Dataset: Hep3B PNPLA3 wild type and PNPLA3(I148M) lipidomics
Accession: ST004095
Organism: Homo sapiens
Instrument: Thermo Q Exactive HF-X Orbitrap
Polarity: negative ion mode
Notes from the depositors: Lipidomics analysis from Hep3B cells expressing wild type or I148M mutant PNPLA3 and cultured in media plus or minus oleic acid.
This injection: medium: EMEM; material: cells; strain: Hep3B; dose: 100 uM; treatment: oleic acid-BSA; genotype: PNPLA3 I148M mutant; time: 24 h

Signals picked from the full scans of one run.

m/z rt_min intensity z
294.9525 15.19 1.4e5 -
1289.8437 15.19 1.3e5 1
551.5408 15.19 1.2e5 1
404.9292 15.19 1.1e5 -
221.1543 15.19 1.1e5 -
582.8803 15.19 1.0e5 -
203.0597 15.19 9.8e4 -
400.9090 15.19 9.5e4 -
440.8887 15.19 9.1e4 2
283.2643 15.19 8.9e4 -
239.0922 15.19 7.3e4 -
508.8758 15.19 7.1e4 -
482.8764 15.19 6.5e4 -
281.2487 15.19 6.3e4 -
1007.8971 15.19 6.3e4 1
488.8933 15.19 6.3e4 -
468.8965 15.19 6.2e4 -
685.5891 15.19 6.0e4 -
761.6053 15.19 6.0e4 -
250.1087 15.19 5.7e4 -
430.9296 15.19 5.7e4 -
618.8513 15.19 5.3e4 -
733.5235 15.19 5.3e4 -
507.4781 15.19 5.2e4 -
242.1759 15.19 5.1e4 -
498.9179 15.19 5.1e4 -
356.9240 15.19 5.0e4 -
536.8840 15.19 5.0e4 -
706.5989 15.19 4.9e4 -
504.9361 15.19 4.7e4 -
398.9120 15.19 4.3e4 -
525.4897 15.19 4.3e4 -
540.5085 15.19 4.3e4 -
457.3882 15.19 4.1e4 -
465.4311 15.19 4.0e4 -
231.9852 15.19 3.9e4 -
215.1647 15.19 3.8e4 -
466.8993 15.19 3.8e4 -
253.1444 15.19 3.7e4 -
286.0268 15.19 3.6e4 -
1286.0732 15.21 3.3e5 1
481.3322 15.21 2.9e5 1
264.9343 15.21 2.2e5 -
709.6466 15.21 2.1e5 1
362.9412 15.21 2.0e5 -
581.5268 15.21 1.9e5 1
537.5251 15.21 1.6e5 1
206.9722 15.21 1.3e5 -
708.5470 15.21 1.3e5 -
288.9364 15.21 1.1e5 -
765.5697 15.21 9.9e4 1
300.9742 15.21 9.8e4 -
332.9219 15.21 9.6e4 -
372.9013 15.21 9.0e4 -
666.5104 15.21 9.0e4 -
511.4731 15.21 8.1e4 1
336.9416 15.21 8.0e4 -
576.8636 15.21 7.5e4 -
754.5759 15.21 7.5e4 1
757.6467 15.21 7.1e4 1
394.8920 15.21 5.8e4 -
556.8808 15.21 5.8e4 -
334.9973 15.21 5.8e4 -
311.2227 15.21 5.7e4 -
910.6544 15.21 5.7e4 -
383.3529 15.21 5.6e4 -
285.2071 15.21 5.5e4 -
530.8671 15.21 5.5e4 -
243.1600 15.21 5.3e4 -
247.8196 15.21 5.0e4 -
267.0098 15.21 5.0e4 -
274.9767 15.21 5.0e4 -
795.4116 15.21 4.8e4 -
396.8909 15.21 4.7e4 -
1340.0661 15.21 4.6e4 -
462.8798 15.21 4.4e4 -
534.8875 15.21 4.2e4 -
471.4040 15.21 4.0e4 -
374.9065 15.21 3.9e4 -
732.5537 15.21 3.5e4 -
326.9044 15.21 3.5e4 -
215.0920 15.21 3.5e4 -
702.5446 15.22 2.4e5 1
482.4658 15.22 1.9e5 1
277.1445 15.22 1.3e5 -
906.6344 15.22 1.2e5 1
1314.0633 15.22 9.3e4 1
528.4694 15.22 8.7e4 -
204.9699 15.22 8.2e4 -
556.5008 15.22 7.5e4 -
814.6418 15.22 7.1e4 1
493.4626 15.22 6.7e4 -
285.9084 15.22 6.1e4 -
797.4124 15.22 6.0e4 -
248.9797 15.22 6.0e4 -
248.9763 15.22 5.9e4 -
1395.8712 15.22 5.8e4 1
727.5996 15.22 5.8e4 1
550.8640 15.22 5.7e4 -
593.5877 15.22 5.0e4 -
309.1709 15.22 4.5e4 -
436.9489 15.22 4.3e4 -
315.2538 15.22 4.2e4 -
229.9055 15.22 3.7e4 -
249.1494 15.22 3.7e4 -
254.9165 15.22 3.6e4 -
423.4205 15.22 3.5e4 -
228.9054 15.24 3.0e5 -
520.9099 15.24 2.3e5 -
499.4353 15.24 1.8e5 1
970.7187 15.24 8.4e4 1
588.8977 15.24 6.9e4 -
485.4196 15.24 6.9e4 -
579.5719 15.24 6.7e4 -
249.0286 15.24 6.6e4 -
773.6416 15.24 5.7e4 -
409.3110 15.24 5.5e4 -
479.4467 15.24 5.5e4 -
541.4832 15.24 4.6e4 -
472.9172 15.24 4.0e4 -
549.5250 15.24 3.6e4 -
826.5588 15.25 7.7e4 1
1084.7129 15.25 7.0e4 1
864.5742 15.25 6.9e4 -
624.8688 15.25 5.6e4 -
679.5077 15.25 4.0e4 -
932.5616 15.25 3.6e4 -
329.0325 15.27 2.3e5 -
1068.6867 15.28 1.1e5 1
596.5623 15.28 6.7e4 1
777.5313 15.28 5.6e4 -
796.5490 15.28 3.8e4 -
824.6608 15.32 9.2e4 1
938.6556 15.32 8.9e4 1
1032.7197 15.32 8.8e4 1
1078.7076 15.34 6.0e4 1
869.6788 15.36 9.7e4 -
650.5171 15.36 4.2e4 -
839.6181 15.36 4.1e4 -
753.5769 15.36 3.6e4 -
271.0159 15.37 2.4e5 -
872.6368 15.37 5.6e4 -
1534.8977 15.37 5.6e4 1
275.0762 15.37 4.4e4 -
846.6234 15.40 2.3e5 1
736.5855 15.42 8.0e4 -
1044.8566 15.42 4.1e4 -
914.5513 15.44 4.0e4 1
990.7100 15.45 2.9e5 1
1255.7709 15.45 9.6e4 1
1246.7647 15.45 9.6e4 1
764.6057 15.45 8.0e4 -
820.6078 15.45 7.4e4 -
812.5854 15.45 4.6e4 -
808.5868 15.47 1.9e5 1
222.8778 15.47 1.4e5 -
846.5642 15.47 9.3e4 1
802.5604 15.47 6.8e4 -
1437.8441 15.47 6.3e4 1
1369.8563 15.48 3.1e5 1
681.5792 15.48 2.2e5 1
618.5826 15.48 1.1e5 1
1331.8173 15.48 1.1e5 1
840.6583 15.48 7.4e4 1
1058.6967 15.48 4.3e4 -
1399.8037 15.48 3.9e4 1
678.6039 15.50 2.7e5 1
654.5598 15.50 2.2e5 -
747.5948 15.50 1.5e5 -
300.0963 15.51 1.3e5 -
842.6301 15.51 4.0e4 -
690.5656 15.53 1.4e5 1
622.5778 15.53 1.3e5 1
848.6189 15.53 1.1e5 1
218.8775 15.53 5.7e4 -
720.5885 15.53 4.7e4 -
1465.3339 15.53 4.0e4 1
227.9815 15.53 3.6e4 -
655.5633 15.55 1.4e5 1
730.5757 15.55 7.0e4 1
314.1122 15.55 4.8e4 -
242.9945 15.55 4.5e4 -
1401.8830 15.55 3.9e4 1
628.5443 15.56 1.3e5 1
822.6030 15.56 1.1e5 -
592.5668 15.56 8.1e4 -
221.8784 15.56 5.5e4 -
859.5863 15.58 1.2e5 -
752.5500 15.58 6.2e4 1
212.9104 15.59 1.5e5 -
1425.8822 15.59 4.4e4 1
1192.7932 15.61 1.6e5 1
430.0688 15.61 5.0e4 -
845.6685 15.62 1.7e5 1
827.5988 15.62 5.9e4 -
212.9644 15.62 3.6e4 -
893.6471 15.64 1.6e5 -
940.6034 15.64 9.0e4 -
703.5895 15.64 6.9e4 -
203.9406 15.64 3.8e4 -
769.6233 15.65 2.1e5 1
1016.7251 15.65 1.9e5 1
1154.7781 15.65 1.6e5 1
673.4812 15.65 8.9e4 1
866.6287 15.67 1.0e5 1
407.1686 15.67 8.6e4 -
814.5610 15.67 4.8e4 -
808.6662 15.68 2.6e5 1
764.6026 15.68 2.5e5 1
892.6439 15.68 2.3e5 -
776.6405 15.68 1.3e5 -
990.6464 15.68 1.3e5 -
294.1790 15.68 7.3e4 -
202.9391 15.68 5.7e4 -
297.1620 15.68 5.7e4 -
693.6514 15.70 2.5e5 1
696.6147 15.70 2.0e5 1
720.5762 15.70 1.6e5 1
652.5886 15.70 1.5e5 -
481.3320 15.70 1.4e5 -
810.6029 15.70 8.2e4 -
829.5908 15.70 7.8e4 -
871.6620 15.70 7.8e4 -
685.5061 15.70 7.1e4 -
744.5971 15.70 6.4e4 -
777.5474 15.70 6.3e4 -
790.5969 15.70 6.2e4 -
243.1599 15.70 5.6e4 -
754.5772 15.70 5.5e4 -
302.8273 15.70 5.2e4 -
757.6475 15.70 5.0e4 -
743.6330 15.70 3.8e4 -
847.6474 15.71 2.2e5 1
1129.6241 15.71 1.4e5 1
1123.6076 15.71 1.3e5 -
592.5666 15.71 1.2e5 -
858.5803 15.71 1.1e5 -
214.3991 15.71 1.1e5 -
795.5887 15.71 1.1e5 -
333.0950 15.71 7.4e4 -
727.5990 15.71 6.7e4 -
302.8326 15.71 5.3e4 -
1055.6208 15.73 1.9e5 -
761.6388 15.73 1.7e5 1
701.5842 15.73 1.7e5 1
214.3947 15.73 1.3e5 -
942.6437 15.73 1.3e5 -
796.5868 15.73 1.2e5 -
1039.6437 15.73 8.0e4 -
528.4692 15.73 8.0e4 -
1007.8973 15.73 7.9e4 -
1191.5927 15.73 7.8e4 -
771.5762 15.73 7.5e4 -
1107.6299 15.73 7.2e4 -
1806.3245 15.73 6.0e4 1
1095.8534 15.74 3.0e5 1
777.6349 15.74 3.0e5 1
1061.6369 15.74 2.4e5 1
677.5448 15.74 2.2e5 1
792.6132 15.74 1.9e5 -
731.6212 15.74 1.6e5 -
874.6664 15.74 1.6e5 -
971.6564 15.74 1.5e5 1
743.5949 15.74 1.3e5 -
811.5814 15.74 1.2e5 -
909.6889 15.74 1.2e5 -
857.2224 15.74 9.9e4 1
1009.6235 15.74 9.4e4 1
865.0392 15.74 9.2e4 -
850.4047 15.74 8.0e4 -
915.6337 15.74 7.9e4 -
1075.8842 15.74 7.8e4 -
748.6188 15.74 7.1e4 -
1197.6104 15.74 6.2e4 -
709.6461 15.76 2.6e5 1
1670.3520 15.76 2.5e5 1
769.5715 15.76 2.2e5 -
649.5135 15.76 1.2e5 -
849.6455 15.76 1.1e5 -
943.7117 15.76 9.6e4 -
236.1050 15.76 7.9e4 -
629.4428 15.76 5.5e4 -
866.0563 15.76 5.4e4 -
312.1719 15.76 5.3e4 -
841.6255 15.76 5.1e4 -
851.3933 15.76 5.1e4 -
462.3224 15.76 4.3e4 -
285.2071 15.76 4.1e4 -
214.6749 15.76 3.6e4 -
356.1440 15.76 3.5e4 -
941.6370 15.77 1.2e5 -
983.8392 15.77 9.7e4 1
908.5620 15.77 7.2e4 -
1585.2602 15.77 5.5e4 -
1192.6003 15.77 4.7e4 -
244.9851 15.79 1.4e5 -
995.6555 15.79 1.3e5 -
1056.6244 15.79 1.1e5 -
1738.3368 15.79 9.6e4 1
857.1983 15.79 9.4e4 -
875.6706 15.79 8.8e4 -
1040.6438 15.79 5.9e4 -
747.6160 15.80 2.5e5 -
1611.2782 15.80 1.2e5 1
944.7149 15.80 6.7e4 -
916.6406 15.80 6.0e4 -
840.5734 15.82 2.3e5 1
934.5777 15.82 2.2e5 1
1029.8715 15.82 9.7e4 -
582.5295 15.82 7.7e4 -
812.5848 15.82 7.4e4 -
611.5621 15.82 6.4e4 -
742.6324 15.82 5.8e4 -
973.6563 15.82 5.8e4 -
242.4976 15.82 4.8e4 -
513.4512 15.82 4.5e4 -
760.5122 15.82 3.8e4 -
527.3371 15.82 3.6e4 -
293.1757 15.83 3.3e5 -
473.2822 15.83 1.1e5 1
928.5614 15.83 1.0e5 1
727.6478 15.83 8.9e4 -
1002.5632 15.83 8.2e4 -
996.5478 15.83 5.2e4 -
791.6119 15.83 5.1e4 -
485.4198 15.83 5.1e4 -
645.1502 15.83 4.6e4 -
779.6419 15.83 4.4e4 -
723.6259 15.83 4.1e4 -
295.2276 15.83 3.7e4 -
618.5822 15.85 2.7e5 1
681.5790 15.85 2.0e5 1
1399.8651 15.85 1.4e5 1
691.5677 15.85 1.3e5 1
1234.7646 15.85 8.6e4 1
914.5905 15.85 7.2e4 -
670.5997 15.85 6.9e4 -
858.2102 15.85 6.4e4 -
650.5172 15.85 5.5e4 -
267.0098 15.85 5.3e4 -
912.5882 15.85 5.1e4 -
826.6356 15.85 4.4e4 -
1409.8872 15.86 3.1e5 1
654.5596 15.86 2.3e5 1
214.4249 15.86 1.1e5 -
738.5850 15.86 1.1e5 -
367.2642 15.86 9.8e4 -
1124.6123 15.86 6.6e4 -
716.6180 15.86 5.7e4 -
1198.6167 15.86 4.1e4 -
229.1077 15.86 3.6e4 -
746.5709 15.88 1.5e5 1
778.5611 15.88 9.2e4 1
1189.7651 15.88 4.9e4 -
701.5110 15.88 4.3e4 -
409.3107 15.88 3.9e4 -
1198.8044 15.89 1.0e5 1
782.6523 15.89 9.7e4 1
678.6044 15.89 5.0e4 -
896.6437 15.91 2.9e5 1
825.6223 15.91 2.1e5 1
818.6284 15.91 1.4e5 1
892.6042 15.91 8.0e4 1
744.5979 15.91 4.9e4 -
1222.8037 15.92 1.7e5 1
803.5637 15.94 3.9e4 -
387.1025 15.94 3.7e4 -
916.6007 15.95 1.2e5 1
862.6450 15.97 2.0e5 1
888.6612 15.97 1.7e5 -
869.6463 15.97 7.1e4 -
455.4103 15.97 4.5e4 -
658.4775 15.97 4.1e4 -
667.5136 15.97 3.5e4 -
874.6305 15.98 2.1e5 1
928.6264 15.98 1.1e5 -
359.0708 15.98 4.1e4 -
884.6945 16.00 2.3e5 1
839.6188 16.00 5.6e4 -
786.5299 16.00 4.0e4 -
1103.6097 16.00 3.6e4 1
771.6367 16.01 2.3e5 1
1035.6224 16.01 7.7e4 -
967.6349 16.03 1.6e5 1
818.5906 16.03 6.3e4 1
929.6295 16.03 5.8e4 -
699.4951 16.03 4.7e4 -
771.5766 16.03 3.7e4 -
757.6467 16.03 3.6e4 -
710.6273 16.04 2.1e5 1
868.6437 16.04 1.4e5 -
894.6596 16.04 1.3e5 -
954.6422 16.04 8.5e4 1
708.5772 16.04 8.5e4 1
640.5890 16.04 8.3e4 1
821.6316 16.04 5.6e4 -
1029.6068 16.04 5.6e4 -
951.6770 16.04 4.4e4 -
664.6221 16.04 3.8e4 -
212.9644 16.04 3.7e4 -
